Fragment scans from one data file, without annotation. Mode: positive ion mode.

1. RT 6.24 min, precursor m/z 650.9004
x <- c(101.057, 101.060, 103.071, 109.076, 133.087, 133.089, 134.095, 184.123, 288.198, 312.191, 317.158, 326.199, 349.207, 349.904, 361.242, 385.232, 404.254, 428.030, 436.925, 501.316, 524.828, 603.719, 609.077, 628.040, 630.720, 631.415, 640.445, 648.923, 648.935, 648.939, 648.943, 648.947, 649.165, 650.897, 650.909)
intensity <- c(19, 20, 20, 31, 74, 100, 23, 29, 34, 27, 18, 22, 23, 21, 20, 21, 18, 34, 23, 20, 21, 24, 21, 19, 24, 19, 23, 38, 19, 31, 38, 41, 23, 18, 43)

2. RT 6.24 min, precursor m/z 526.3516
x <- c(103.076, 124.082, 133.087, 133.089, 173.102, 177.115, 177.117, 206.133, 206.136, 209.144, 219.145, 228.153, 235.159, 241.173, 258.835, 259.843, 266.183, 278.173, 281.191, 281.827, 294.200, 297.187, 310.203, 318.883, 323.710, 326.208, 327.193, 334.893, 363.221, 381.257, 389.762, 406.768, 411.775, 440.965, 444.766, 515.336)
intensity <- c(28, 31, 30, 100, 24, 39, 28, 24, 25, 24, 32, 26, 27, 24, 37, 24, 27, 27, 24, 36, 31, 30, 35, 33, 27, 28, 23, 29, 24, 31, 23, 30, 40, 42, 34, 23)

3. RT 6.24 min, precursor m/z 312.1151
x <- c(113.097, 115.055, 115.057, 115.058, 130.065, 130.067, 130.071, 154.071, 155.059, 155.061, 155.149, 183.059, 231.093, 232.106, 243.056, 256.102, 268.105, 270.093, 284.121, 284.124, 284.129, 285.105, 286.130, 296.092, 296.098, 297.099, 312.113, 312.116, 312.118)
intensity <- c(6, 2, 5, 4, 3, 3, 2, 3, 2, 4, 4, 2, 3, 2, 2, 3, 2, 3, 3, 3, 2, 3, 4, 2, 1, 2, 23, 100, 50)

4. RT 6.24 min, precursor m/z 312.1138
x <- c(101.026, 102.057, 104.049, 112.996, 116.052, 128.051, 129.056, 130.065, 130.067, 130.069, 141.060, 144.058, 153.091, 154.055, 155.063, 170.057, 170.063, 186.953, 229.855, 229.870, 241.092, 257.087, 265.161, 268.097, 271.099, 283.112, 283.115, 284.156, 285.102, 285.126, 295.106, 312.113, 312.116, 312.118)
intensity <- c(1, 8, 7, 6, 8, 5, 9, 7, 5, 16, 3, 6, 2, 2, 4, 4, 6, 4, 3, 5, 4, 2, 5, 7, 3, 5, 5, 5, 2, 6, 4, 35, 100, 57)

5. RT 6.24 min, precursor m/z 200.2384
x <- c(116.141, 116.146, 200.236, 200.239, 200.241)
intensity <- c(14, 23, 44, 77, 100)

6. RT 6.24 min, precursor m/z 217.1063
x <- c(148.936, 155.074, 156.928, 158.936, 174.978, 200.104, 217.105, 217.107, 217.109)
intensity <- c(9, 20, 19, 17, 18, 14, 40, 64, 100)

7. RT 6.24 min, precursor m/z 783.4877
x <- c(101.060, 104.080, 117.093, 124.082, 129.072, 133.087, 133.089, 133.091, 133.105, 134.099, 135.093, 146.095, 147.096, 151.086, 152.092, 177.117, 210.121, 249.167, 281.185, 404.248, 415.741, 456.787, 491.315, 495.298, 502.308, 712.967, 781.004, 781.485, 781.512, 781.516, 781.521, 781.525, 783.479, 783.483, 783.488, 783.492)
intensity <- c(18, 13, 13, 35, 19, 100, 42, 34, 15, 16, 16, 16, 13, 20, 15, 23, 23, 15, 15, 19, 14, 14, 14, 17, 16, 17, 19, 17, 13, 33, 52, 28, 15, 16, 48, 40)

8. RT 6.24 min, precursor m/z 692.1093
x <- c(102.069, 103.036, 115.074, 117.057, 127.078, 132.075, 133.083, 133.085, 133.089, 147.103, 153.107, 221.140, 222.144, 272.697, 278.689, 293.859, 294.859, 309.208, 315.203, 319.886, 326.865, 331.881, 337.225, 340.226, 344.897, 359.239, 375.745, 379.233, 381.239, 418.278, 459.293, 476.810, 481.334, 506.837, 564.689, 637.748)
intensity <- c(47, 36, 53, 45, 37, 33, 39, 43, 54, 36, 39, 40, 34, 32, 37, 31, 48, 31, 33, 52, 39, 50, 32, 100, 42, 40, 40, 40, 51, 40, 35, 40, 68, 31, 29, 34)

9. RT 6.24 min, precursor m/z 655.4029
x <- c(102.068, 102.069, 102.073, 118.082, 124.082, 124.086, 129.094, 133.085, 133.087, 133.089, 133.091, 177.115, 219.142, 225.820, 274.183, 301.690, 309.705, 315.871, 325.218, 329.217, 330.225, 336.210, 340.888, 349.902, 373.252, 593.389, 606.370, 648.086, 649.724, 650.075, 653.734, 653.759, 653.763, 653.767, 653.795, 655.412)
intensity <- c(84, 69, 38, 43, 73, 37, 66, 100, 49, 98, 55, 65, 40, 56, 53, 42, 41, 39, 40, 42, 40, 54, 38, 43, 39, 38, 39, 40, 45, 45, 42, 58, 65, 54, 48, 63)

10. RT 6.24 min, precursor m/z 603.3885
x <- c(101.061, 102.068, 102.069, 103.078, 117.096, 133.087, 133.089, 133.091, 134.092, 146.097, 194.139, 237.162, 250.166, 260.164, 274.183, 289.183, 296.857, 305.172, 309.875, 314.207, 315.208, 322.715, 335.834, 339.233, 367.750, 387.758, 395.247, 401.229, 418.261, 447.279, 457.040, 482.295, 493.973, 515.591, 562.018, 601.717)
intensity <- c(34, 33, 32, 30, 18, 100, 94, 20, 20, 17, 23, 17, 17, 17, 17, 17, 21, 20, 17, 17, 18, 28, 19, 17, 19, 17, 33, 19, 20, 18, 17, 17, 20, 17, 18, 23)

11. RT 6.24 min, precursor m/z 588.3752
x <- c(101.066, 102.069, 103.076, 109.080, 124.084, 131.107, 133.089, 133.091, 147.107, 153.103, 209.160, 213.144, 220.154, 228.150, 243.157, 251.169, 252.147, 262.835, 264.179, 274.851, 304.171, 330.225, 336.213, 343.971, 349.234, 371.222, 372.706, 391.048, 397.922, 420.274, 422.240, 456.307, 504.996, 579.950, 582.594, 583.373)
intensity <- c(48, 46, 57, 47, 46, 54, 50, 100, 57, 54, 47, 61, 47, 64, 54, 59, 51, 64, 54, 71, 50, 47, 69, 59, 47, 51, 74, 61, 65, 49, 52, 59, 47, 59, 48, 47)

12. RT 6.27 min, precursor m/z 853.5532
x <- c(101.063, 103.076, 105.093, 117.093, 131.111, 133.087, 133.089, 133.091, 133.103, 205.141, 215.105, 337.228, 351.212, 365.257, 377.247, 513.325, 834.282, 853.562)
intensity <- c(41, 54, 40, 48, 55, 48, 100, 42, 27, 9, 56, 24, 43, 44, 36, 48, 20, 80)

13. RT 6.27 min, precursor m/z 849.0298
x <- c(102.068, 109.078, 117.089, 118.097, 124.080, 124.082, 129.092, 129.094, 130.096, 133.087, 133.089, 134.092, 144.077, 146.097, 158.096, 168.109, 168.111, 173.119, 173.125, 220.152, 297.685, 353.226, 458.812, 589.856, 846.545, 846.550, 846.555, 847.037, 847.047, 847.051, 847.056, 847.065, 847.102, 849.025, 849.030, 849.039)
intensity <- c(13, 16, 11, 12, 11, 12, 11, 20, 14, 55, 100, 10, 17, 11, 14, 19, 14, 11, 11, 11, 11, 11, 12, 15, 15, 13, 20, 16, 12, 11, 50, 38, 12, 22, 35, 19)

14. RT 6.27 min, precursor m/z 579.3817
x <- c(102.069, 102.071, 115.077, 124.082, 133.085, 133.087, 133.089, 173.121, 199.133, 212.137, 264.174, 272.167, 278.914, 286.692, 288.861, 294.943, 301.693, 306.850, 310.209, 314.698, 320.706, 321.193, 324.210, 324.222, 329.886, 330.225, 333.177, 346.234, 351.224, 360.744, 365.275, 373.191, 383.259, 388.244, 397.751, 463.859)
intensity <- c(51, 22, 23, 27, 27, 100, 65, 30, 34, 27, 23, 31, 33, 27, 25, 25, 23, 25, 24, 27, 40, 29, 28, 27, 25, 27, 25, 24, 27, 24, 28, 29, 27, 25, 39, 22)

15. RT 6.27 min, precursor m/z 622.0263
x <- c(125.990, 146.095, 164.926, 257.807, 324.714, 326.773, 337.225, 444.749, 564.700, 584.904, 586.522, 622.019, 622.027, 622.031, 622.035)
intensity <- c(7, 10, 8, 12, 6, 1, 6, 8, 7, 4, 9, 15, 61, 100, 15)

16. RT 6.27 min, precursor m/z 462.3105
x <- c(101.061, 102.068, 124.087, 131.089, 133.087, 133.089, 147.105, 151.090, 177.117, 191.129, 210.118, 210.121, 210.811, 218.151, 218.862, 220.795, 221.142, 223.073, 224.134, 228.148, 232.130, 237.808, 243.157, 249.811, 275.834, 290.679, 300.939, 339.682, 341.867, 356.793, 385.741, 386.847, 395.652, 402.797, 442.256, 453.237)
intensity <- c(60, 37, 39, 39, 28, 100, 39, 31, 51, 60, 26, 42, 26, 27, 28, 49, 26, 34, 55, 38, 44, 37, 38, 38, 35, 32, 32, 28, 32, 27, 29, 26, 50, 29, 26, 40)

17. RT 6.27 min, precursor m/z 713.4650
x <- c(101.060, 102.068, 102.071, 103.041, 103.044, 105.093, 109.080, 117.095, 124.077, 124.080, 124.082, 129.092, 133.087, 133.089, 133.091, 134.090, 175.108, 177.117, 179.101, 275.866, 303.158, 404.769, 427.291, 470.797, 500.963, 501.002, 507.805, 535.676, 536.309, 569.366, 572.867, 706.471, 713.460)
intensity <- c(21, 48, 20, 22, 23, 20, 22, 28, 37, 28, 39, 29, 100, 70, 31, 20, 22, 31, 26, 22, 22, 21, 22, 25, 37, 21, 21, 26, 27, 23, 21, 21, 70)

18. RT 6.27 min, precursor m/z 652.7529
x <- c(101.061, 102.069, 102.071, 109.075, 109.076, 124.080, 124.084, 131.089, 133.087, 133.089, 133.091, 134.093, 146.095, 147.103, 177.113, 177.115, 177.117, 221.140, 221.142, 264.179, 281.188, 316.703, 320.219, 324.879, 328.888, 329.894, 339.230, 363.914, 397.761, 403.267, 515.982, 534.842, 567.369, 575.025, 648.146, 649.728)
intensity <- c(40, 55, 31, 20, 28, 19, 36, 19, 40, 100, 21, 23, 34, 25, 41, 47, 18, 29, 22, 19, 18, 20, 40, 22, 20, 19, 18, 19, 23, 18, 23, 19, 18, 19, 21, 18)

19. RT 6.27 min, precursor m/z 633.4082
x <- c(102.069, 103.078, 133.087, 133.089, 144.096, 182.128, 198.140, 212.134, 221.137, 221.140, 250.831, 283.139, 287.696, 297.195, 305.195, 314.210, 320.864, 320.867, 330.888, 331.731, 336.216, 339.894, 347.871, 351.891, 361.991, 392.913, 405.720, 407.250, 411.262, 416.254, 494.827, 529.349, 607.698, 611.721, 625.730, 627.375)
intensity <- c(94, 74, 95, 97, 54, 60, 50, 54, 64, 77, 87, 55, 77, 52, 52, 77, 65, 54, 49, 72, 53, 63, 48, 51, 72, 61, 61, 47, 100, 49, 55, 57, 48, 81, 48, 51)

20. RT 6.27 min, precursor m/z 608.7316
x <- c(133.085, 133.087, 213.144, 215.149, 223.116, 256.104, 272.172, 284.865, 285.193, 294.184, 298.845, 318.880, 319.874, 335.229, 337.864, 339.230, 355.669, 362.908, 373.252, 375.252, 383.265, 398.915, 404.772, 412.676, 414.264, 415.007, 446.313, 465.979, 473.806, 483.816, 515.329, 554.867, 598.721, 599.061, 599.393, 604.387)
intensity <- c(51, 100, 46, 49, 74, 45, 53, 42, 68, 58, 63, 59, 66, 38, 41, 39, 42, 52, 58, 44, 50, 47, 46, 42, 40, 71, 37, 47, 48, 37, 43, 48, 43, 39, 59, 44)

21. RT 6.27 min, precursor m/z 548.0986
x <- c(101.060, 102.068, 102.069, 102.089, 103.039, 103.078, 153.101, 153.103, 167.119, 168.107, 168.109, 175.120, 177.113, 177.115, 184.121, 190.124, 191.132, 197.127, 206.136, 217.151, 232.135, 243.813, 254.146, 257.170, 280.690, 304.946, 305.178, 307.202, 311.870, 324.207, 346.967, 362.237, 371.234, 396.268, 433.777, 515.329)
intensity <- c(43, 74, 43, 52, 37, 38, 60, 60, 45, 59, 48, 59, 50, 100, 47, 62, 43, 61, 38, 39, 36, 40, 40, 36, 49, 46, 49, 38, 39, 37, 60, 42, 38, 36, 43, 43)

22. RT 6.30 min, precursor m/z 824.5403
x <- c(101.060, 101.063, 102.066, 102.068, 102.069, 103.076, 124.080, 124.082, 127.073, 131.091, 133.087, 133.089, 133.091, 134.088, 145.084, 146.095, 147.105, 149.084, 160.111, 160.115, 161.127, 175.102, 177.113, 177.115, 177.117, 373.738, 449.296, 488.352, 500.319, 778.497, 817.529, 824.529, 824.533, 824.538, 824.542, 824.547)
intensity <- c(49, 48, 28, 29, 35, 50, 32, 35, 27, 81, 76, 59, 26, 35, 38, 24, 26, 20, 24, 34, 29, 19, 30, 51, 22, 22, 31, 19, 19, 22, 27, 44, 100, 38, 38, 44)

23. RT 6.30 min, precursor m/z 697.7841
x <- c(102.069, 103.078, 109.075, 109.078, 124.082, 133.087, 133.089, 148.108, 160.117, 173.121, 178.115, 205.053, 276.157, 295.867, 297.197, 314.202, 325.857, 334.905, 344.891, 344.894, 377.259, 394.917, 411.258, 485.810, 506.005, 516.014, 560.865, 675.419, 691.447, 692.108, 692.117, 692.445, 692.778, 692.952, 697.782, 697.786)
intensity <- c(31, 13, 22, 18, 25, 33, 100, 15, 15, 14, 13, 14, 16, 17, 13, 23, 18, 17, 15, 17, 20, 17, 15, 18, 20, 23, 19, 15, 16, 17, 23, 37, 16, 13, 14, 15)

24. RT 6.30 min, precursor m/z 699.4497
x <- c(109.067, 109.093, 131.091, 131.109, 133.087, 221.142, 286.692, 287.696, 353.707, 368.256, 425.278, 427.284, 454.284, 485.326, 517.322, 520.352, 550.951, 604.842, 690.949, 691.356, 691.452, 691.809, 692.121, 693.756, 696.776, 697.790, 699.440, 699.445, 699.457)
intensity <- c(8, 17, 54, 18, 94, 51, 49, 37, 70, 50, 35, 76, 30, 37, 25, 39, 8, 44, 36, 6, 27, 37, 28, 100, 55, 56, 29, 41, 45)

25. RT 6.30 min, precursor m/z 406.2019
x <- c(95.068, 97.065, 97.972, 105.070, 119.062, 119.064, 124.013, 141.040, 195.082, 195.093, 195.095, 196.090, 196.096, 212.116, 212.121, 212.123, 212.130, 213.123, 255.154, 313.152, 323.070, 324.224, 387.257, 406.201, 406.204, 406.207)
intensity <- c(10, 5, 4, 8, 100, 13, 5, 5, 6, 6, 18, 6, 15, 7, 16, 29, 7, 5, 6, 10, 5, 10, 6, 87, 66, 97)

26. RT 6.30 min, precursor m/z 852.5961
x <- c(103.078, 117.057, 133.087, 191.132, 440.258, 456.176, 501.267, 852.589)
intensity <- c(49, 38, 48, 26, 12, 13, 5, 100)

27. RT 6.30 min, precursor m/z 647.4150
x <- c(101.061, 109.078, 124.082, 131.073, 133.087, 133.089, 164.095, 175.135, 177.115, 195.117, 287.696, 290.194, 291.180, 294.707, 295.867, 297.197, 298.187, 304.163, 308.206, 323.207, 324.717, 336.210, 340.883, 350.890, 350.892, 354.234, 357.722, 383.256, 391.761, 432.780, 447.275, 453.278, 546.350, 581.161, 645.751, 647.406)
intensity <- c(24, 61, 21, 19, 56, 100, 21, 22, 21, 21, 31, 20, 21, 22, 27, 21, 19, 20, 21, 25, 19, 21, 21, 25, 23, 20, 30, 25, 22, 25, 22, 22, 24, 22, 19, 35)

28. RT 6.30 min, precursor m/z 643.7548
x <- c(101.061, 102.068, 102.069, 102.071, 117.091, 117.095, 123.074, 124.082, 124.084, 129.094, 131.075, 133.089, 177.115, 267.177, 299.873, 302.704, 305.882, 314.210, 317.705, 333.885, 346.725, 349.234, 352.226, 369.722, 383.259, 393.928, 397.761, 402.946, 428.285, 485.820, 510.344, 548.835, 565.703, 638.758, 643.757, 643.761)
intensity <- c(44, 100, 77, 67, 52, 39, 38, 37, 37, 75, 37, 59, 52, 38, 46, 38, 37, 48, 37, 41, 45, 42, 36, 47, 41, 39, 37, 38, 49, 43, 42, 35, 34, 37, 88, 69)

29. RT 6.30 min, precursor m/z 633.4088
x <- c(101.060, 103.078, 129.092, 129.094, 133.038, 133.087, 133.089, 133.094, 145.088, 147.105, 164.920, 173.121, 175.097, 187.137, 235.156, 235.159, 265.166, 296.209, 302.218, 309.697, 309.708, 317.719, 342.249, 354.216, 386.241, 426.801, 491.259, 492.843, 574.388, 618.890, 624.900, 624.919, 624.927, 625.734, 625.935, 633.418)
intensity <- c(42, 70, 68, 44, 45, 40, 85, 58, 50, 56, 43, 52, 64, 74, 49, 52, 91, 66, 82, 68, 44, 61, 40, 55, 77, 79, 48, 51, 46, 62, 61, 43, 41, 46, 39, 100)

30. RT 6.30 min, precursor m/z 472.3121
x <- c(101.061, 101.063, 116.084, 129.096, 129.098, 133.087, 133.089, 133.091, 146.095, 150.105, 153.103, 162.923, 195.111, 205.145, 206.140, 207.791, 212.132, 212.134, 217.107, 230.160, 235.137, 235.154, 235.156, 242.163, 252.885, 279.183, 292.190, 299.151, 308.719, 401.213, 407.677, 414.817, 425.043, 429.856, 434.781, 456.912)
intensity <- c(45, 42, 52, 45, 36, 70, 83, 43, 58, 43, 50, 59, 68, 42, 57, 43, 47, 42, 58, 51, 51, 38, 37, 52, 38, 100, 41, 36, 61, 37, 47, 42, 38, 43, 54, 38)

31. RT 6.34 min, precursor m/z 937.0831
x <- c(99.046, 102.068, 102.069, 103.078, 104.083, 111.078, 113.062, 115.082, 117.059, 117.095, 124.084, 129.092, 129.094, 131.071, 131.089, 133.087, 133.089, 133.091, 146.095, 168.115, 175.097, 175.116, 178.119, 186.107, 317.710, 337.724, 352.739, 926.104, 935.100, 935.105, 935.109, 935.114, 935.119, 935.124, 937.077, 937.087)
intensity <- c(26, 21, 62, 20, 37, 24, 24, 18, 23, 18, 25, 49, 17, 26, 22, 100, 51, 35, 27, 31, 27, 31, 23, 37, 20, 21, 28, 24, 24, 39, 65, 29, 30, 21, 32, 24)

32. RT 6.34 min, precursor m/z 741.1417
x <- c(99.082, 102.068, 102.069, 114.065, 117.057, 124.080, 124.082, 124.084, 129.092, 133.089, 133.091, 146.095, 146.099, 175.102, 180.148, 261.154, 273.174, 300.865, 304.872, 319.880, 339.719, 347.894, 364.243, 377.914, 391.248, 529.836, 530.335, 550.836, 559.365, 682.439, 686.433, 708.451, 736.131, 736.140, 737.152, 738.126)
intensity <- c(39, 46, 68, 41, 35, 49, 83, 73, 37, 66, 100, 35, 35, 34, 35, 36, 35, 44, 65, 46, 35, 34, 43, 46, 32, 36, 37, 39, 53, 35, 35, 38, 42, 37, 33, 36)

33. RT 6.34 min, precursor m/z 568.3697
x <- c(101.060, 101.064, 102.068, 102.069, 117.093, 124.080, 131.093, 133.085, 133.087, 149.105, 153.103, 174.122, 177.115, 177.117, 197.131, 199.129, 204.139, 213.144, 219.142, 230.136, 236.151, 242.165, 266.176, 302.701, 307.199, 309.711, 323.215, 324.210, 324.956, 347.900, 352.721, 385.245, 397.918, 416.286, 454.941, 468.564)
intensity <- c(22, 29, 37, 39, 33, 37, 43, 32, 100, 27, 34, 27, 28, 34, 28, 41, 44, 31, 48, 47, 29, 29, 32, 36, 35, 37, 30, 22, 42, 39, 45, 40, 34, 33, 55, 46)

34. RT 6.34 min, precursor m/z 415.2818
x <- c(97.063, 97.065, 97.066, 97.068, 97.070, 105.069, 105.074, 106.075, 107.085, 107.087, 107.089, 117.071, 119.088, 128.062, 133.103, 135.089, 143.091, 145.102, 145.105, 155.088, 157.106, 158.110, 167.084, 225.165, 253.157, 253.164, 285.182, 286.186, 295.166, 297.187, 300.169, 313.183, 323.204, 326.222, 347.249, 415.287)
intensity <- c(42, 100, 44, 53, 43, 20, 26, 23, 25, 22, 42, 26, 45, 22, 58, 24, 20, 24, 30, 23, 24, 30, 21, 20, 30, 24, 36, 21, 20, 22, 22, 24, 32, 20, 28, 46)

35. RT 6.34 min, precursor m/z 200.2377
x <- c(116.146, 116.147, 116.149, 200.239, 200.241)
intensity <- c(5, 4, 4, 34, 100)

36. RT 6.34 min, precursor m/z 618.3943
x <- c(102.069, 115.079, 131.089, 153.105, 165.086, 184.123, 197.131, 243.157, 246.148, 248.798, 257.170, 263.180, 269.180, 270.184, 272.170, 278.178, 279.191, 280.187, 286.192, 293.694, 294.699, 308.211, 309.864, 321.198, 323.715, 328.896, 329.963, 341.712, 370.887, 384.913, 386.250, 402.261, 466.320, 492.731, 505.078, 571.873)
intensity <- c(98, 86, 77, 80, 56, 64, 48, 66, 63, 80, 79, 62, 64, 100, 60, 62, 71, 62, 62, 75, 60, 79, 78, 52, 56, 54, 70, 70, 65, 63, 85, 61, 54, 62, 48, 89)

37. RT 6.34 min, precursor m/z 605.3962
x <- c(102.069, 109.075, 109.076, 129.096, 131.073, 133.089, 133.091, 153.101, 180.107, 198.140, 215.814, 220.816, 225.817, 250.161, 251.836, 264.842, 280.184, 281.191, 294.203, 295.212, 299.871, 303.185, 315.211, 337.875, 344.724, 349.231, 392.233, 396.253, 406.928, 408.472, 418.514, 424.027, 526.825, 550.005, 571.846, 579.623)
intensity <- c(50, 29, 63, 30, 31, 100, 53, 40, 60, 33, 29, 32, 43, 53, 37, 41, 33, 32, 32, 31, 39, 29, 32, 29, 31, 67, 39, 30, 36, 34, 29, 38, 30, 40, 37, 34)

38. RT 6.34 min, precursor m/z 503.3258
x <- c(102.068, 103.076, 105.093, 115.040, 133.083, 147.103, 155.082, 173.104, 191.127, 191.129, 197.131, 199.803, 204.137, 215.128, 235.144, 238.142, 246.133, 246.146, 255.829, 266.186, 304.742, 304.745, 309.881, 320.197, 323.724, 338.227, 354.222, 391.236, 396.769, 420.763, 430.770, 459.283, 460.944, 470.324, 472.311, 500.351)
intensity <- c(34, 41, 26, 34, 32, 100, 43, 36, 36, 32, 28, 27, 38, 43, 30, 51, 54, 63, 42, 49, 23, 20, 41, 30, 52, 24, 29, 28, 36, 32, 23, 25, 41, 40, 21, 32)

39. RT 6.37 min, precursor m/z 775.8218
x <- c(101.050, 102.069, 102.071, 103.075, 109.076, 117.091, 129.094, 133.087, 133.091, 133.092, 133.094, 133.096, 134.088, 135.096, 146.093, 146.095, 153.103, 177.115, 177.117, 231.127, 250.171, 264.161, 280.690, 331.720, 341.221, 485.984, 517.332, 535.844, 551.841, 574.517, 613.398, 632.416, 715.408, 731.790, 770.835, 774.152)
intensity <- c(100, 65, 70, 38, 64, 68, 63, 73, 58, 43, 32, 66, 40, 57, 54, 76, 62, 45, 51, 32, 36, 90, 49, 62, 43, 38, 80, 51, 43, 36, 51, 38, 38, 96, 42, 62)

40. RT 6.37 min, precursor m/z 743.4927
x <- c(102.069, 103.076, 104.109, 109.076, 117.057, 124.084, 131.075, 131.087, 133.087, 133.089, 133.091, 146.095, 147.102, 153.105, 175.120, 177.113, 191.142, 221.142, 244.154, 250.163, 279.178, 360.750, 370.957, 404.763, 439.290, 521.839, 541.367, 667.936, 735.484, 735.488, 737.955, 741.423, 743.486, 743.494, 743.498, 743.503)
intensity <- c(15, 27, 14, 17, 15, 14, 19, 14, 46, 18, 23, 20, 14, 16, 20, 36, 11, 13, 14, 22, 13, 15, 14, 24, 12, 15, 16, 13, 34, 13, 14, 13, 50, 100, 52, 80)

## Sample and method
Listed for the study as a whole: Penicillium atramentosum, Vibrio cholerae O1 biovar El Tor
Instrument: timsTOF fleX
Preparation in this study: LC-TIMS-MS/MS and MALDI-TIMS-qTOF imaging on a timsTOF fleX; samples at 1 mg/mL in methanol.
Study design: Raw timsTOF fleX data were converted to open formats (mzML, imzML) with the TIMSCONVERT workflow to preserve ion mobility data. Samples include extracts from Penicillium atramentosum and Vibrio cholerae, alongside a methanol solvent control.
Run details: method: timsTOF fleX
Dataset: TIMSCONVERT Raw Data LC-TIMS-MS/MS MALDI-TIMS-qTOF-DD MAALDI-TIMS-qTOF-IMS
